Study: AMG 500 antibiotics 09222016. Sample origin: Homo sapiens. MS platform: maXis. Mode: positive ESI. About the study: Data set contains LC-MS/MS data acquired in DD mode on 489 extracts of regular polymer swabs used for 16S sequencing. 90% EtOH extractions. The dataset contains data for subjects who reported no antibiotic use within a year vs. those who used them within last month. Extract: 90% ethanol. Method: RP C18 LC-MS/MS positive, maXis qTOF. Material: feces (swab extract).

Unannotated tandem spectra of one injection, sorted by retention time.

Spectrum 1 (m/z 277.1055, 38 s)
strong (>30%): 277.1084
medium (5-30%): 114.0944 116.0719 132.0532 138.0595 142.0493 145.1066 163.0306 164.0695 188.1264 219.0742 231.1165 262.1304 275.1089

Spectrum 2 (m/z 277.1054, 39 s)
strong (>30%): 275.1096 277.1078
medium (5-30%): 105.1081 109.0317 109.1060 111.0490 116.0740 120.0635 129.0575 136.0712 185.1083 189.1219 213.0449 230.1474

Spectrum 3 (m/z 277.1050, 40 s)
strong (>30%): 277.1049
medium (5-30%): 90.0557 90.9481 102.0928 117.0574 131.0726 132.9596 138.0532 142.0976 147.0404 157.0902 216.0731 231.0348 275.1060

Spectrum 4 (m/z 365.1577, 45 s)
strong (>30%): 365.1550
medium (5-30%): 363.1685
weak (<5%): 127.0388 173.0707 182.0802 200.1220 210.1070 217.0702 221.9617 254.1146 309.1845 325.0406 325.1552 363.0904

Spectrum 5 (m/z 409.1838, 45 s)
strong (>30%): 409.1825
medium (5-30%): 407.1924
weak (<5%): 107.0583 171.0032 209.9963 235.0974 246.0491 253.9631 257.0875 314.2169 330.0446 388.0697 389.0712 397.7358

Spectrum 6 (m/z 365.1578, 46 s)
strong (>30%): 365.1575
medium (5-30%): 89.0585 132.1089 186.9658 284.0079 309.1776 310.1820 314.0431 321.1221 363.1641 363.2350
weak (<5%): 172.0324 215.0008 363.1270

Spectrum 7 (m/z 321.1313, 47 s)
strong (>30%): 321.1342
medium (5-30%): 114.1077 132.0760 159.0943 164.0541 166.0908 190.0535 202.0124 202.9677 206.0907 206.1267 226.0833 301.1007 319.1414

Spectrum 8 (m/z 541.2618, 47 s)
strong (>30%): 541.2634
weak (<5%): 118.0874 202.0423 215.1385 216.9911 224.0328 227.0001 258.0466 272.0955 282.1395 314.0493 361.1428 539.1694 539.2746

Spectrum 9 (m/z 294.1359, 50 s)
strong (>30%): 164.0939 230.1148 248.1257 276.1417 294.1353
medium (5-30%): 86.0947 120.0796 130.0722 166.0847 170.0932 176.1044 182.0968 212.1071 259.1254

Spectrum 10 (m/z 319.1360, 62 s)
strong (>30%): 319.1384
medium (5-30%): 84.0789 87.0458 103.0045 113.0726 115.0099 137.0105 141.0784 159.0964 161.1363 257.0256 273.9817 277.2188 309.0913

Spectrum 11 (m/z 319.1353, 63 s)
strong (>30%): 319.1334
medium (5-30%): 84.0449 103.0943 112.0591 140.0692 145.0197 209.1101 211.0903 218.9471 225.0955 237.0974 265.0625 301.1437 317.1773

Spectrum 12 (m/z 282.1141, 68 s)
strong (>30%): 110.0709 123.0798 124.0874 133.0845
medium (5-30%): 87.0409 89.0607 96.0542 137.0848 149.1361 164.0880 177.1126 178.0889 221.1426 253.1057

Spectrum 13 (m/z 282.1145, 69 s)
strong (>30%): 89.0612 110.0721 123.0790 124.0865 133.0857
medium (5-30%): 95.0868 162.0921 177.1205 186.1010 220.0880 221.1390 239.1443 253.1126 254.1066

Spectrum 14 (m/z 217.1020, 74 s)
strong (>30%): 144.0797 217.1021
medium (5-30%): 84.9602 90.9487 130.0671 130.9828 133.9258 135.1200 142.0889 164.0454 182.0492 198.1056 199.1412 207.0580

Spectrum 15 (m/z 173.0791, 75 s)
strong (>30%): 84.9624 173.0803
medium (5-30%): 83.0850 86.0993 88.0803 114.9722 122.0174 126.1001 127.0804 128.1102 132.1020 150.0097 154.1253 169.0672

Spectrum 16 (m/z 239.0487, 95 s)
strong (>30%): 216.0303
medium (5-30%): 81.0708 95.0832 130.9989 133.0887 135.9816 139.0919 159.0497 180.9499 193.0160 198.0228 211.0363 217.0401 234.0408

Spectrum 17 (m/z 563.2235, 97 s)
strong (>30%): 563.2237
medium (5-30%): 81.0711 110.0717 121.9928 123.0802 124.0836 173.0611 183.0382 203.1315 207.0408 221.1484 238.9369 263.0999 545.2088

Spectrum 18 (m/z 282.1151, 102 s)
strong (>30%): 110.0715 123.0793 124.0860
medium (5-30%): 221.1399 249.1337 253.1136 254.1225
weak (<5%): 89.0606 111.0747 122.0741 137.0792 144.0717 145.0739 247.2437

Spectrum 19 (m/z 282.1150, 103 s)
strong (>30%): 110.0714 123.0790 124.0865
medium (5-30%): 84.0899 111.0762 125.0889 139.1015 144.0472 221.1403 253.1111 282.1160
weak (<5%): 137.0819 204.1121 250.1351

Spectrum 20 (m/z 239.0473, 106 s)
strong (>30%): 216.0309
medium (5-30%): 82.9572 84.0808 100.9684 113.9617 115.9788 119.9471 123.0601 131.9723 136.9870 174.0592 183.0755 213.1182 217.0888

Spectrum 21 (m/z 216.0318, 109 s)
strong (>30%): 216.0326
medium (5-30%): 83.0193 126.9239 128.0528 129.1017 156.1040 170.0236 174.0565 182.1172 186.1024 194.1071 211.0178

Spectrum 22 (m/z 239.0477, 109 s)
strong (>30%): 113.9628 216.0313 234.0382
medium (5-30%): 74.9525 88.0734 131.0002 134.0916 134.9760 156.9873 178.9959 193.0212 198.0170 203.9357 211.0265

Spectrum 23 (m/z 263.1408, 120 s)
strong (>30%): 120.0809
medium (5-30%): 83.0485 97.0806 103.0581 110.0725 123.1192 135.0931 147.0455 168.0334 174.0885 203.0814 203.1184 215.1447 261.1930

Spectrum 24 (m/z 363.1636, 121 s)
strong (>30%): 363.1612
medium (5-30%): 119.0702 156.1017 157.0551 190.0476 200.8512 215.1393 237.1038 246.1368 247.1356 255.8203 305.1578 307.9270 347.1279

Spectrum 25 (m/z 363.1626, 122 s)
strong (>30%): 363.1593
medium (5-30%): 81.0706 84.0790 84.9607 96.0879 105.0327 123.0708 172.8702 205.8693 247.1264 249.0556 251.1886 261.1093 305.1524

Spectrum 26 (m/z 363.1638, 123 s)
strong (>30%): 363.1610
medium (5-30%): 97.1007 144.9955 158.0600 173.0150 229.0582 288.9502 303.0403 315.9997 357.2319
weak (<5%): 114.0932 144.0816 282.9487 285.1432

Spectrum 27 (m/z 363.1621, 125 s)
strong (>30%): 363.1610
medium (5-30%): 110.0695 123.0772 174.9611 197.1277 208.9758 246.1316 275.0172 284.9427 301.1415 305.1537 313.1276 344.1034 359.7932

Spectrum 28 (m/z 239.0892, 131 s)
strong (>30%): 239.0873
medium (5-30%): 83.0433 83.0871 133.0681 134.0591 134.0996 145.0556 146.1019 161.0534 176.0177 204.9402 207.0670 211.0694 222.0621

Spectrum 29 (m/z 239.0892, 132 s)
strong (>30%): 239.0892
medium (5-30%): 95.0853 107.0611 122.0576 153.1016 166.1126 172.0963 176.0141 188.9104 194.1179 209.9544 210.1226 210.9966 222.0746

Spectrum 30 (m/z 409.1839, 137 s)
strong (>30%): 407.1886 409.1835
weak (<5%): 81.0727 136.0759 176.0383 186.1117 208.0932 217.0943 254.1663 349.1826 374.1306 404.6898

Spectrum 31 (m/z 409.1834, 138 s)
strong (>30%): 407.1887 409.1827
medium (5-30%): 349.1838
weak (<5%): 200.1389 350.1838

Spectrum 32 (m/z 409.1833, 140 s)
strong (>30%): 407.1884 409.1835
medium (5-30%): 349.1848
weak (<5%): 136.0751 160.0724 261.1583 350.1867

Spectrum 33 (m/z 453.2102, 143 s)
strong (>30%): 451.2164 453.2098
medium (5-30%): 393.2087
weak (<5%): 147.1124 221.0856 394.2179

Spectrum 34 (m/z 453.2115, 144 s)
strong (>30%): 451.2171 453.2106
medium (5-30%): 393.2105
weak (<5%): 394.2163 450.2012

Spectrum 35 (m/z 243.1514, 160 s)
strong (>30%): 243.1508
medium (5-30%): 172.1318 198.1167 216.1330
weak (<5%): 86.1192 118.0966 130.0996 136.1073 145.1125 170.1150 179.1512 199.1239 200.1360 217.1339

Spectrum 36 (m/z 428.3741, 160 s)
strong (>30%): 89.0833 124.1142 133.1208
medium (5-30%): 80.0767 87.0674 102.0954 107.0997 131.1057 146.1323 155.1385 166.1321 177.1575 425.8383
weak (<5%): 426.3320

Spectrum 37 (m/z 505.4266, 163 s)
strong (>30%): 89.0837 133.1213 177.1597
medium (5-30%): 87.0676 102.0946 107.0985 124.1140 131.1050 144.1149 155.1399 166.1354 221.1926 283.2512 502.8955

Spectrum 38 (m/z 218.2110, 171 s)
strong (>30%): 218.2092
medium (5-30%): 86.0973 100.0782 118.0881 132.1010 133.0985 156.1763 199.1900
weak (<5%): 86.0665 106.0886 107.0841 171.1530 194.1174 216.1905

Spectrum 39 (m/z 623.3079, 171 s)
strong (>30%): 133.0860 164.0716 287.1414 301.1541 305.1481
medium (5-30%): 89.0596 136.0735 177.1070 213.1387 245.1270 302.1514 306.1527 605.3045 620.3267

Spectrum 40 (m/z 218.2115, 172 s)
strong (>30%): 156.1761 218.2079
medium (5-30%): 95.0847 106.0848 117.0736 133.0572 133.0986 148.1115 178.1576 187.0210 193.0978 199.1848

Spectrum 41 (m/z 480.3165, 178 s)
strong (>30%): 382.3490 383.3517
medium (5-30%): 89.0619 359.1644 380.3329 478.2570 480.3132
weak (<5%): 80.0564 87.0433 127.0574 141.0678 161.1303 193.1134 303.1904

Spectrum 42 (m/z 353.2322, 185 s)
strong (>30%): 353.2316
medium (5-30%): 306.2105 351.2169
weak (<5%): 89.0615 105.0739 173.1294 175.1508 187.0369 233.0961 235.1418 293.1379 305.6740 307.2025 335.2803

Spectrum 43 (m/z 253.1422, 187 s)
strong (>30%): 253.1430
medium (5-30%): 110.0686 120.0808 125.0974 137.0708 143.0816 147.1170 172.0124 174.1271 176.1454 203.1389 208.1349 218.1589 228.9102

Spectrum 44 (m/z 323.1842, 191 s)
strong (>30%): 323.1831
medium (5-30%): 94.0730 128.0612 130.1071 137.0456 141.0678 141.0914 173.0558 180.1472 181.0848 201.1609 289.1973 320.7501 321.2453

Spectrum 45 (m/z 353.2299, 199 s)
strong (>30%): 353.2302
medium (5-30%): 94.0650 97.0344 127.1105 136.0761 175.1084 198.1274 228.1177 289.2001 308.2280 317.2220 323.1989 333.2626 336.2213

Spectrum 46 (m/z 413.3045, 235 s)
strong (>30%): 413.3004
medium (5-30%): 107.0853 119.0860 121.1014 145.1029 157.1003 161.1326 175.1440 231.1769 271.2048 371.1615 372.1759 411.2038 411.2523

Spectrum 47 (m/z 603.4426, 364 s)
strong (>30%): 603.4420
medium (5-30%): 601.3914
weak (<5%): 89.0616 133.0881 283.2640 363.1603 543.3833

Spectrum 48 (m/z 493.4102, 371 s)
strong (>30%): 283.2634
medium (5-30%): 89.0602 133.0859 177.1116 284.2664
weak (<5%): 85.1021 99.1171 283.1768

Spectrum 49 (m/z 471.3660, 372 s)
strong (>30%): 471.3661
medium (5-30%): 469.3130

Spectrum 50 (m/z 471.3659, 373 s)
strong (>30%): 471.3658
medium (5-30%): 469.3144

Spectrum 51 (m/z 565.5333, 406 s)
strong (>30%): 265.2584 311.3023
medium (5-30%): 81.0727 83.0878 85.1042 95.0870 97.1043 109.1046 135.1199 247.2486 266.2615 283.2708 312.3055 529.5121

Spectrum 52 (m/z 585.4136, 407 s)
strong (>30%): 585.4127
medium (5-30%): 319.1451 527.4072
weak (<5%): 81.0736 121.1026 183.1230 261.1378 275.1167 301.1351 311.3006 312.2994 320.1463 528.4093 583.4368

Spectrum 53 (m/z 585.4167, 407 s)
strong (>30%): 585.4175
medium (5-30%): 319.1463 527.4083
weak (<5%): 89.0630 93.0724 107.0879 145.1052 183.1244 275.1231 311.3073 312.3122 491.3672 528.4105 583.4338

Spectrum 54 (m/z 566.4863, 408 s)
strong (>30%): 311.3075
medium (5-30%): 265.2639 312.3109
weak (<5%): 89.0637 133.0928 283.2731 313.3153 549.4592

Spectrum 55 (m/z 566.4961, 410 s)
strong (>30%): 311.3124
medium (5-30%): 312.3159
weak (<5%): 89.0659 133.0941 265.2675 549.4680

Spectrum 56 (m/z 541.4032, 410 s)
strong (>30%): 541.4021
medium (5-30%): 275.1256
weak (<5%): 109.1078 119.0921 231.0931 257.1145 276.1316 311.3139 407.2445 483.3932 538.3192 538.4714 539.3245 539.4258

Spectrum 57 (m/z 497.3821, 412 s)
strong (>30%): 497.3826
medium (5-30%): 98.9921
weak (<5%): 95.0919 97.1101 109.1183 147.1269 188.1745 190.1123 231.1032 311.3176 325.3016 454.4398 455.4423 478.4572

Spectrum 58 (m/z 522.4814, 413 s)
strong (>30%): 311.3204
medium (5-30%): 312.3243
weak (<5%): 505.4531

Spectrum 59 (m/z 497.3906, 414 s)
strong (>30%): 497.3919
medium (5-30%): 98.9935 454.4472
weak (<5%): 97.1097 117.0055 121.1113 155.0274 177.1759 209.9590 234.0747 255.2439 311.3221 315.3426 455.4582

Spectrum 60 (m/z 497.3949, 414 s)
strong (>30%): 497.3958
medium (5-30%): 98.9933 454.4516
weak (<5%): 81.0791 107.0925 111.1237 116.0796 117.0757 135.1310 168.1196 187.0737 311.3278 494.4033 495.4149

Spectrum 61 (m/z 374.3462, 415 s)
strong (>30%): 374.3467
medium (5-30%): 94.0755 108.0923 120.0949 152.0886 328.3336
weak (<5%): 81.0804 106.0824 131.1028 140.0889 148.1311 174.0739 357.0949 372.3914

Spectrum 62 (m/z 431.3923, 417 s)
strong (>30%): 311.3347
medium (5-30%): 103.0906 138.0739 150.0885 151.0939 166.0690 191.1277 312.3368 414.4040
weak (<5%): 81.0814 123.0972 127.1652 152.0999 415.4072

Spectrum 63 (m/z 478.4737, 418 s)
strong (>30%): 311.3360
medium (5-30%): 312.3386

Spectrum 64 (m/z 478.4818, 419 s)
strong (>30%): 311.3409
medium (5-30%): 312.3435
weak (<5%): 313.3471

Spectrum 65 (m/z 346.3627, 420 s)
strong (>30%): 123.0627 346.3631
medium (5-30%): 94.0787 112.0932 124.0936 160.1234 344.3750
weak (<5%): 82.0855 139.1069 232.1376 277.2592 295.8260 318.2496 326.3542

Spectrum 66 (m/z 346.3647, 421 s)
strong (>30%): 123.0638 346.3650
medium (5-30%): 85.1189 94.0808 110.1220 120.0963 124.0947 126.1096 131.0687 139.1220 160.1240 187.1408 275.2305 344.3431

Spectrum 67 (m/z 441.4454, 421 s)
strong (>30%): 439.4090 441.4459
medium (5-30%): 81.0850 121.1273 229.2304
weak (<5%): 107.1018 109.1196 124.1406 133.1250 135.1033 149.1225 189.1940 191.2136 205.1543

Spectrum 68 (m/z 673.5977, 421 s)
strong (>30%): 673.5977
weak (<5%): 81.0862 95.1012 123.1389 135.1395 137.1584 149.1593 187.1537 325.3613 326.3631 371.4227 491.4919 536.5906 611.5542

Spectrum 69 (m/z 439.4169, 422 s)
strong (>30%): 439.4163
weak (<5%): 81.0845 119.1066 121.1223 137.1555 146.1327 147.1431 189.1955 271.2896 287.2888 419.4471 423.4387 436.4652 437.3945

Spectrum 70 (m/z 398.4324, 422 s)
strong (>30%): 86.1121 132.1250
medium (5-30%): 338.4032 352.4179 379.3945 398.4300
weak (<5%): 87.1136 109.1193 137.1530 145.1294 149.1575 289.9574 295.1151 371.8302

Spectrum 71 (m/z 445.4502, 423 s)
strong (>30%): 165.1205 428.4401
medium (5-30%): 81.0861 137.1223 149.1228 149.1590 164.1128 166.1243 177.1233 205.1575 289.2700 427.4364 429.4477 443.4638

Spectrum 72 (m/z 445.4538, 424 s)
strong (>30%): 165.1222 427.4400 428.4448
medium (5-30%): 83.1008 95.1041 137.1225 149.1256 164.1141 166.1257 177.1247 191.1427 205.1592 231.1801 429.4551

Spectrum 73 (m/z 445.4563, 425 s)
strong (>30%): 165.1238 427.4441 428.4514
medium (5-30%): 97.1202 136.1147 149.1253 164.1152 166.1278 177.1269 191.1450 205.1638 429.4521 442.4633
weak (<5%): 83.1019

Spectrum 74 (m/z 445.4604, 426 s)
strong (>30%): 165.1256 427.4460 428.4530
medium (5-30%): 149.1262 164.1152 166.1294 191.1458 203.1478 205.1658 429.4527
weak (<5%): 111.1390 137.1255 189.1291 443.4270

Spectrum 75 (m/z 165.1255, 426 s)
strong (>30%): 165.1256
medium (5-30%): 109.1249 119.1132 120.1076 137.1309
weak (<5%): 103.0787 124.1145

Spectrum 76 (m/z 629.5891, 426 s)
strong (>30%): 629.5919
medium (5-30%): 117.1149 175.1675
weak (<5%): 115.0980 118.1205 119.1089 133.1131 146.1427 157.1524 233.2252 251.1892 326.3708 407.3775 571.5587

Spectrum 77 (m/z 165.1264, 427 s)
strong (>30%): 137.1249 165.1267
medium (5-30%): 79.0726 93.0896 105.0666 109.1243 119.1122 136.1206

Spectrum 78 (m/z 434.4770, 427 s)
strong (>30%): 311.3616
medium (5-30%): 99.0055 312.3659
weak (<5%): 85.1202 97.1301 105.0920 121.0914 133.1140 166.1346 205.1615 313.3710 415.4407 415.4578 432.4471

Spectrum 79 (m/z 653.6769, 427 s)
strong (>30%): 311.3623 337.3447 599.6317 617.6496 618.6501
medium (5-30%): 83.1038 95.1064 119.1117 135.1444 163.1848 312.3677 335.3246 338.3470 600.6373

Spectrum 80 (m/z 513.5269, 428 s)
strong (>30%): 513.5279
medium (5-30%): 142.0582
weak (<5%): 95.1041 132.1283 145.0907 146.1046 157.1333 175.1859 203.1478 339.3689 368.1861 369.4449 387.4019 510.4939

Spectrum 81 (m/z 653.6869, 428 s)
strong (>30%): 311.3679 337.3524 599.6442 600.6448 617.6562 618.6595
medium (5-30%): 81.0890 95.1085 107.1119 261.2827 263.2962 312.3704 339.3650 619.6696

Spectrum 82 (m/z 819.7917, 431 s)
strong (>30%): 819.7905
medium (5-30%): 339.4125 340.4169
weak (<5%): 89.0829 95.1128 133.1195 165.1345 311.3727 341.4194 507.4062 815.8349 816.8470 817.8368

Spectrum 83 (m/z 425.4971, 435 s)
strong (>30%): 95.1142 109.1330 110.1394 121.1341 135.1549 149.1750 159.1595 165.1371 189.2155 203.2354 329.3763 425.5024
medium (5-30%): 105.0986 145.1418

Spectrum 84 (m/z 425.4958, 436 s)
strong (>30%): 81.0938 95.1117 107.1160 109.1339 133.1365 135.1553 149.1730 165.1376 177.2131 189.2180 205.2542 245.2994 329.3725 425.5005

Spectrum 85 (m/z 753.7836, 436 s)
strong (>30%): 339.4200
medium (5-30%): 89.0844 133.1242 466.4293
weak (<5%): 117.1240 126.0565 147.1579 177.1610 467.4331 753.7785

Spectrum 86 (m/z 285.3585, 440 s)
strong (>30%): 97.1273 103.1042 285.3581
medium (5-30%): 75.0628 82.0960 83.0723 89.0834 90.0890 107.1138 115.1066 135.1505 181.1310 259.3172 283.3292

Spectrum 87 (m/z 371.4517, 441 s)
strong (>30%): 129.1015 147.1193
medium (5-30%): 101.0970 111.0849 130.1062
weak (<5%): 83.0804 148.1231 241.2704

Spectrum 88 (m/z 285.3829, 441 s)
strong (>30%): 89.0928 97.1362 103.1143 107.1246 111.1230 117.1293 125.1362 131.1546 139.1614 177.2100
medium (5-30%): 118.1373 132.1580 163.1892 167.2131

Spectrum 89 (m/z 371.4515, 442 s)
strong (>30%): 129.1017 147.1186
medium (5-30%): 101.0967 111.0850 130.1061
weak (<5%): 83.0800 241.2658 369.4572

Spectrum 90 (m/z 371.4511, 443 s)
strong (>30%): 129.1019 147.1183
medium (5-30%): 101.0966 111.0848 130.1051
weak (<5%): 83.0798 148.1214 241.2692 369.4504

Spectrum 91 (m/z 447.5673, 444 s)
strong (>30%): 89.0929 133.1342 195.1943
medium (5-30%): 81.0972 137.1497 151.1528 165.1533 177.1752 184.1790 205.1963 228.1882 427.4091 428.5082 445.4018
